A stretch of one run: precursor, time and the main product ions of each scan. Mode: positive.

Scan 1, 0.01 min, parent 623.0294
[96.106,111],[204.973,148],[289.938,154],[331.952,144],[333.953,118],[353.955,115],[393.970,150],[416.963,121],[455.993,200],[475.994,200],[477.992,206],[540.002,705],[558.017,309],[623.036,1000]

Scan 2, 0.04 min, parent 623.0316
[331.951,173],[332.943,146],[349.965,141],[354.935,139],[395.969,174],[413.979,178],[455.986,143],[457.978,167],[475.991,164],[477.992,301],[540.006,807],[541.007,143],[558.007,352],[623.031,1000]

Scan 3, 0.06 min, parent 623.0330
[249.993,125],[291.949,129],[309.950,131],[393.968,187],[413.972,167],[415.041,139],[415.972,202],[456.001,175],[457.976,135],[477.985,377],[540.008,1000],[558.024,385],[620.115,139],[623.033,734]

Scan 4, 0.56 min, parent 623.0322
[246.929,119],[269.932,143],[289.942,219],[329.960,131],[393.973,223],[413.974,220],[415.973,176],[455.983,140],[456.992,126],[475.990,247],[477.990,299],[540.005,1000],[558.023,215],[623.031,537]

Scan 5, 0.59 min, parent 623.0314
[187.944,128],[291.951,164],[308.936,132],[354.995,132],[403.383,128],[413.978,226],[455.988,232],[457.977,181],[475.994,190],[477.987,243],[502.612,139],[540.007,753],[558.018,249],[623.034,1000]

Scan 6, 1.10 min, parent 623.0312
[247.928,203],[289.941,177],[331.961,207],[332.941,237],[349.968,170],[393.969,185],[415.971,147],[455.985,224],[475.992,151],[477.984,439],[540.005,1000],[541.017,241],[558.017,254],[623.029,868]

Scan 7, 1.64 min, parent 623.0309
[248.838,196],[248.983,163],[291.937,218],[331.944,183],[393.973,352],[395.960,167],[413.974,178],[455.985,287],[477.991,296],[487.759,154],[540.004,1000],[541.002,232],[558.021,621],[623.033,719]

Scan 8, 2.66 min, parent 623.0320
[137.061,204],[271.957,210],[289.943,178],[331.951,210],[393.968,239],[415.972,186],[420.892,186],[455.993,347],[477.991,355],[478.982,196],[487.179,183],[540.004,1000],[541.013,276],[623.030,844]

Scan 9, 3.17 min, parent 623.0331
[229.924,164],[244.928,151],[333.946,191],[371.977,185],[395.971,157],[413.976,240],[455.987,161],[457.984,172],[477.987,520],[540.006,1000],[540.079,187],[541.005,164],[558.015,363],[623.034,796]

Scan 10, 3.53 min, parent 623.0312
[291.945,211],[316.840,163],[331.949,316],[351.960,213],[354.942,249],[393.978,387],[413.976,184],[415.973,201],[455.988,418],[475.993,301],[477.983,264],[540.006,1000],[558.015,301],[623.035,671]

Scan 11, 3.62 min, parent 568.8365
[84.079,99],[129.101,149],[130.995,113],[148.898,119],[197.167,122],[212.098,103],[213.087,113],[230.112,1000],[231.119,164],[339.212,154],[371.141,101],[416.227,118],[468.240,200],[471.334,99]

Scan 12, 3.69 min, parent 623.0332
[185.949,131],[290.928,185],[292.924,241],[331.010,129],[349.979,120],[351.953,142],[393.975,308],[413.978,206],[415.967,234],[426.030,129],[455.991,273],[477.995,185],[540.007,1000],[623.036,594]

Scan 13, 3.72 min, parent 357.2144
[101.138,134],[102.098,158],[122.110,138],[143.097,146],[152.998,298],[197.057,254],[216.125,365],[255.078,278],[261.021,1000],[262.023,183],[274.095,262],[282.104,124],[315.680,168],[355.060,483]

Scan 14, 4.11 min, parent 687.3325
[183.148,134],[202.116,112],[212.104,170],[217.082,258],[229.155,1000],[288.118,157],[288.159,135],[440.245,318],[441.256,158],[534.216,120],[601.263,148],[619.284,122],[647.303,119],[654.863,112]

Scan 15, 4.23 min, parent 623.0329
[86.094,177],[271.977,162],[290.004,239],[333.948,248],[351.961,233],[393.971,357],[415.974,244],[456.004,312],[477.988,384],[540.008,867],[541.002,166],[558.014,233],[558.062,166],[623.034,1000]

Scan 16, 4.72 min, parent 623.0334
[289.937,181],[291.944,144],[311.953,179],[331.952,197],[351.967,195],[375.774,131],[393.971,233],[413.975,235],[415.965,200],[455.990,206],[475.994,164],[477.990,389],[540.005,1000],[623.033,856]

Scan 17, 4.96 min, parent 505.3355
[123.083,101],[184.132,114],[206.937,116],[229.099,101],[236.200,90],[256.150,119],[271.030,99],[338.941,110],[358.016,108],[358.807,110],[359.172,90],[375.990,92],[413.270,92],[505.338,1000]

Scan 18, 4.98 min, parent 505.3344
[97.065,83],[111.095,133],[112.086,145],[175.151,87],[264.935,85],[276.123,99],[297.842,88],[320.979,108],[333.979,85],[335.226,94],[344.973,99],[393.795,101],[415.275,134],[505.336,1000]

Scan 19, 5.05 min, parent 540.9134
[153.003,211],[200.955,231],[202.956,136],[210.067,275],[352.947,738],[353.952,143],[354.945,293],[355.948,184],[379.032,1000],[380.032,149],[381.031,735],[382.034,129],[538.921,147],[540.914,373]

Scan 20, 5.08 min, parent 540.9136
[153.002,420],[202.952,182],[209.061,119],[210.069,426],[352.948,604],[353.953,170],[354.945,1000],[355.947,131],[379.032,868],[380.036,221],[381.031,651],[382.034,245],[538.919,188],[540.916,371]

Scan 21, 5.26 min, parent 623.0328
[149.009,189],[151.009,201],[248.916,169],[351.961,229],[353.953,186],[354.022,226],[363.286,203],[393.972,469],[451.903,215],[475.999,299],[477.994,483],[540.006,1000],[541.037,186],[623.032,633]

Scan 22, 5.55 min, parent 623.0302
[290.925,209],[351.958,147],[393.974,155],[413.980,231],[416.946,165],[455.990,211],[475.990,147],[477.993,289],[495.991,157],[540.008,583],[558.026,252],[558.147,134],[621.413,446],[623.030,1000]

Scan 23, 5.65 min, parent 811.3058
[409.158,66],[425.136,1000],[426.142,290],[427.139,144],[428.145,51]

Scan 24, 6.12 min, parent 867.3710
[129.103,43],[321.025,49],[437.192,110],[452.859,42],[453.170,1000],[454.170,324],[455.168,142]

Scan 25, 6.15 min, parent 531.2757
[108.094,83],[118.087,105],[202.897,87],[209.154,97],[280.897,105],[293.178,87],[307.170,90],[320.175,83],[412.893,85],[437.195,1000],[437.263,94],[438.196,414],[439.044,87],[441.038,94]

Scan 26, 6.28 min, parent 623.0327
[98.919,156],[185.949,149],[190.981,154],[289.940,156],[353.218,156],[354.935,158],[395.964,212],[448.188,151],[475.993,334],[477.988,324],[540.004,837],[541.010,205],[558.012,298],[623.031,1000]

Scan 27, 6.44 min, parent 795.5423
[171.115,167],[203.177,167],[233.179,167],[379.141,164],[437.197,179],[457.026,164],[513.107,164],[516.653,161],[591.572,173],[622.354,154],[651.560,198],[732.979,148],[753.055,173],[795.539,1000]

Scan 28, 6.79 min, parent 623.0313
[183.954,180],[267.156,191],[268.138,228],[287.952,295],[351.955,323],[393.966,410],[415.974,247],[455.984,284],[475.999,404],[477.987,1000],[540.005,756],[558.014,382],[620.367,228],[623.031,809]

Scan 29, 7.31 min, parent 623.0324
[188.012,173],[223.825,173],[229.976,176],[242.284,321],[273.135,203],[329.959,238],[391.981,182],[393.978,341],[413.971,294],[455.992,256],[540.004,694],[593.595,179],[621.445,218],[623.029,1000]

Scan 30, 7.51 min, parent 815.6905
[104.110,144],[125.016,97],[151.094,106],[156.152,150],[183.862,102],[184.073,1000],[185.080,179],[193.030,91],[329.172,128],[346.181,102],[429.895,102],[526.280,99],[686.926,133],[815.701,100]

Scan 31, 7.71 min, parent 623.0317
[227.937,168],[289.940,192],[351.957,234],[353.959,270],[393.964,341],[455.989,176],[475.996,265],[477.992,326],[478.978,221],[540.009,394],[541.006,205],[558.015,396],[620.447,412],[623.033,1000]

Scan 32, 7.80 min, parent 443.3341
[119.089,120],[168.086,94],[168.992,96],[185.128,110],[248.061,135],[283.268,112],[299.798,110],[300.293,108],[317.204,94],[340.329,176],[384.314,110],[396.292,94],[440.411,104],[443.333,1000]

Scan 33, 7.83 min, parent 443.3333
[119.106,113],[131.009,86],[157.105,86],[184.078,126],[207.140,74],[257.233,75],[300.290,80],[311.295,86],[340.326,110],[341.320,78],[368.885,75],[401.266,94],[441.317,83],[443.332,1000]

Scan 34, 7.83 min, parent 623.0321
[81.081,196],[184.075,322],[267.266,212],[304.043,190],[351.302,280],[353.953,238],[393.966,264],[415.973,302],[477.991,351],[540.001,1000],[541.010,476],[558.014,450],[619.440,283],[623.030,714]

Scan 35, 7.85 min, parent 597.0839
[164.931,130],[192.111,153],[261.125,130],[305.810,138],[337.198,158],[340.344,130],[425.390,144],[480.364,127],[481.283,147],[499.360,147],[512.986,144],[554.026,124],[558.973,141],[597.085,1000]

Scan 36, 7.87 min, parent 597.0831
[96.923,93],[115.088,146],[129.107,95],[155.009,131],[175.082,100],[185.134,83],[303.010,91],[304.195,112],[340.321,108],[355.257,91],[388.018,89],[441.296,125],[563.409,110],[597.084,1000]

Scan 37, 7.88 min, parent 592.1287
[144.074,99],[151.052,104],[187.151,99],[249.032,124],[268.268,96],[310.320,99],[419.099,200],[423.028,102],[442.031,106],[563.866,96],[573.232,116],[575.102,1000],[576.101,426],[577.101,127]

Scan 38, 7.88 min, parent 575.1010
[142.125,226],[199.187,257],[206.948,222],[227.090,222],[256.819,214],[283.263,253],[294.118,249],[311.937,222],[405.047,272],[439.231,222],[488.206,249],[499.067,424],[573.369,358],[575.097,1000]

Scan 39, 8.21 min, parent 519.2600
[113.134,95],[136.055,129],[251.063,108],[280.094,86],[280.849,88],[307.105,129],[308.118,101],[322.747,134],[335.287,99],[336.194,116],[363.180,88],[406.142,136],[464.287,88],[519.262,1000]

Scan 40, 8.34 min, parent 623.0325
[137.064,349],[148.969,325],[248.935,325],[282.279,411],[333.945,316],[372.958,330],[452.165,368],[455.977,474],[457.996,450],[477.986,368],[540.005,1000],[558.017,392],[619.399,340],[623.031,933]

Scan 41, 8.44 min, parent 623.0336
[115.093,283],[184.076,1000],[234.121,243],[249.909,291],[264.267,326],[379.269,252],[394.060,261],[413.974,357],[475.987,265],[483.059,265],[540.010,683],[559.012,296],[562.532,265],[623.027,513]

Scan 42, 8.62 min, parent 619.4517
[90.977,487],[115.082,703],[117.092,856],[184.070,513],[211.090,459],[264.267,802],[268.272,513],[282.277,504],[311.295,522],[329.208,459],[431.137,478],[471.231,550],[570.053,541],[604.612,1000]

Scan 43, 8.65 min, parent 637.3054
[107.084,117],[161.132,122],[189.165,145],[231.788,119],[233.175,200],[252.265,141],[264.264,119],[393.092,179],[394.085,242],[469.124,176],[525.181,218],[581.244,1000],[582.246,379],[637.305,263]

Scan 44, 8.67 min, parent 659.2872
[184.075,115],[242.907,111],[248.111,125],[291.204,111],[303.163,131],[357.137,113],[439.210,115],[450.143,133],[461.355,113],[582.244,109],[603.413,133],[608.331,105],[622.429,121],[659.286,1000]

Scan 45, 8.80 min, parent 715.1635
[125.000,237],[135.117,267],[164.003,150],[184.074,686],[239.233,148],[282.277,140],[313.265,310],[313.290,136],[575.503,619],[576.500,241],[577.227,132],[577.517,1000],[578.520,304],[715.156,158]

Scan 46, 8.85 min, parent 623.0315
[184.893,136],[186.959,136],[252.272,234],[264.266,388],[269.932,129],[274.991,164],[283.262,133],[295.013,133],[456.010,146],[475.996,131],[540.009,148],[541.015,197],[558.010,133],[623.031,1000]

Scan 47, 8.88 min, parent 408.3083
[123.061,206],[136.074,209],[178.131,257],[182.085,297],[184.073,1000],[184.107,226],[187.007,230],[190.001,193],[192.169,206],[199.005,196],[201.800,199],[209.111,183],[231.984,206],[264.271,206]

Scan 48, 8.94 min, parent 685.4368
[183.213,123],[184.073,286],[185.074,121],[196.072,147],[251.066,132],[331.249,119],[346.308,121],[440.312,123],[547.470,218],[549.502,130],[551.325,136],[552.334,125],[638.390,121],[685.435,1000]

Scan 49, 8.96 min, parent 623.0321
[97.105,272],[184.074,374],[193.934,268],[264.267,752],[265.279,309],[363.768,301],[393.967,390],[455.990,374],[476.009,508],[477.990,293],[540.012,549],[541.007,297],[558.016,276],[623.036,1000]

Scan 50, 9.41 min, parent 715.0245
[117.092,116],[124.088,61],[175.132,75],[184.075,372],[186.125,87],[233.175,84],[244.159,55],[291.210,100],[465.355,62],[575.505,345],[575.571,66],[576.507,163],[577.516,1000],[578.521,86]

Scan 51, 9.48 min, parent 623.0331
[158.056,245],[252.263,260],[259.242,264],[264.270,572],[265.270,405],[331.951,372],[415.979,279],[416.662,242],[456.013,264],[477.992,327],[540.004,729],[558.018,584],[619.355,271],[623.033,1000]

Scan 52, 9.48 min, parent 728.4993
[110.104,64],[117.093,138],[184.074,1000],[185.077,89],[260.168,63],[325.270,68],[337.270,85],[447.304,71],[589.530,83],[591.541,124],[666.500,71],[685.436,158],[686.439,157],[725.443,79]

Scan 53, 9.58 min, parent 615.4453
[131.032,109],[151.111,101],[209.053,116],[216.063,124],[249.073,116],[253.285,116],[312.267,114],[425.321,112],[436.304,128],[468.241,103],[498.423,109],[512.522,151],[611.900,147],[615.443,1000]

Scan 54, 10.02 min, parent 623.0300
[157.122,147],[264.268,1000],[266.278,205],[282.275,216],[330.020,151],[351.297,151],[354.935,144],[413.974,149],[477.986,301],[540.007,241],[541.003,215],[620.365,170],[620.442,195],[623.029,584]

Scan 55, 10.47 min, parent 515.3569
[109.107,110],[135.003,149],[181.083,121],[206.129,131],[256.262,112],[307.115,119],[354.829,155],[365.754,155],[415.820,123],[427.242,129],[442.717,144],[459.412,211],[513.496,151],[515.359,1000]

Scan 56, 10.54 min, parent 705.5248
[88.907,56],[135.117,86],[156.182,51],[157.142,59],[166.100,58],[184.074,1000],[185.074,107],[429.272,82],[471.425,54],[563.503,376],[564.506,119],[607.414,61],[681.156,61],[703.562,57]

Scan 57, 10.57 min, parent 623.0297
[162.132,339],[191.109,418],[264.268,762],[268.984,349],[309.945,392],[331.949,386],[349.967,344],[385.070,365],[413.979,344],[488.354,354],[540.002,942],[619.367,450],[621.374,461],[623.027,1000]

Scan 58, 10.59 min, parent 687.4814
[109.103,208],[117.095,175],[157.129,190],[173.120,190],[396.374,193],[513.344,180],[515.382,371],[516.369,249],[523.462,178],[549.485,279],[550.493,221],[619.528,338],[685.421,327],[687.473,1000]

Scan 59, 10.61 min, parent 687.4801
[147.067,134],[164.092,121],[184.073,104],[239.237,106],[255.158,147],[283.273,113],[309.190,123],[311.255,136],[405.233,119],[515.376,158],[523.466,145],[549.492,125],[550.482,141],[687.478,1000]

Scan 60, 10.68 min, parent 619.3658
[211.095,234],[252.265,228],[264.268,286],[328.663,197],[353.963,222],[388.280,194],[393.966,185],[415.992,259],[475.995,197],[540.008,246],[558.021,332],[560.520,234],[616.573,265],[619.370,1000]

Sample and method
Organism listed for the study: Homo sapiens
Acquired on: maXis
Preparation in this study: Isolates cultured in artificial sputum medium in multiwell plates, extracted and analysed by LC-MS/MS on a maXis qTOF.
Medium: artificial sputum medium
Material: culture
Title: CF Strains ASM Media
Accession: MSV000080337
